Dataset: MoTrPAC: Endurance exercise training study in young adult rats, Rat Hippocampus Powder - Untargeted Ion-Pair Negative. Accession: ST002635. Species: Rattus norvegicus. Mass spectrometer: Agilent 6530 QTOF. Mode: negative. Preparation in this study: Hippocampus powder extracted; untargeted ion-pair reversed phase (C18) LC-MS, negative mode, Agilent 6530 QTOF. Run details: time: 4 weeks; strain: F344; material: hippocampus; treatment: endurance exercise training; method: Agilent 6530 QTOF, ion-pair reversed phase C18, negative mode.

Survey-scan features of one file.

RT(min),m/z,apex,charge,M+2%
9.91,1143.970,2.1e3,1,-
9.91,1134.016,2.0e3,-,-
9.91,360.971,1.8e3,-,-
9.91,831.968,1.6e3,-,-
9.91,1021.078,1.5e3,-,-
9.91,1160.520,1.3e3,-,-
9.91,702.048,1.3e3,-,-
9.91,1169.021,1.2e3,-,-
9.93,868.069,3.9e3,-,-
9.93,681.073,2.7e3,-,-
9.93,869.049,2.5e3,1,-
9.93,905.963,2.2e3,-,-
9.95,807.045,3.6e3,1,-
9.95,441.041,3.0e3,-,-
9.95,369.000,2.7e3,-,-
9.95,1158.007,2.7e3,1,-
9.95,1136.028,1.9e3,1,-
9.95,612.012,1.4e3,-,-
9.95,1070.976,1.3e3,-,-
9.96,1088.003,5.2e3,1,16
9.96,693.000,4.2e3,1,-
9.96,530.008,3.8e3,-,-
9.96,1022.952,2.6e3,-,-
9.96,730.977,2.3e3,-,-
9.96,1142.012,2.0e3,1,-
9.96,1120.028,1.8e3,1,-
9.96,1171.962,1.8e3,1,-
9.96,773.084,1.2e3,1,-
9.96,891.896,1.2e3,1,-
9.98,1175.036,3.8e3,1,27
9.98,1197.018,3.4e3,1,-
9.98,682.955,2.8e3,-,-
9.98,818.009,2.1e3,1,-
9.98,670.960,1.7e3,-,-
9.98,918.997,1.7e3,-,-
9.98,831.962,1.7e3,-,-
9.98,980.931,1.6e3,-,-
9.98,912.986,1.2e3,-,-
10.00,802.014,1.9e3,1,-
10.00,891.015,1.8e3,-,-
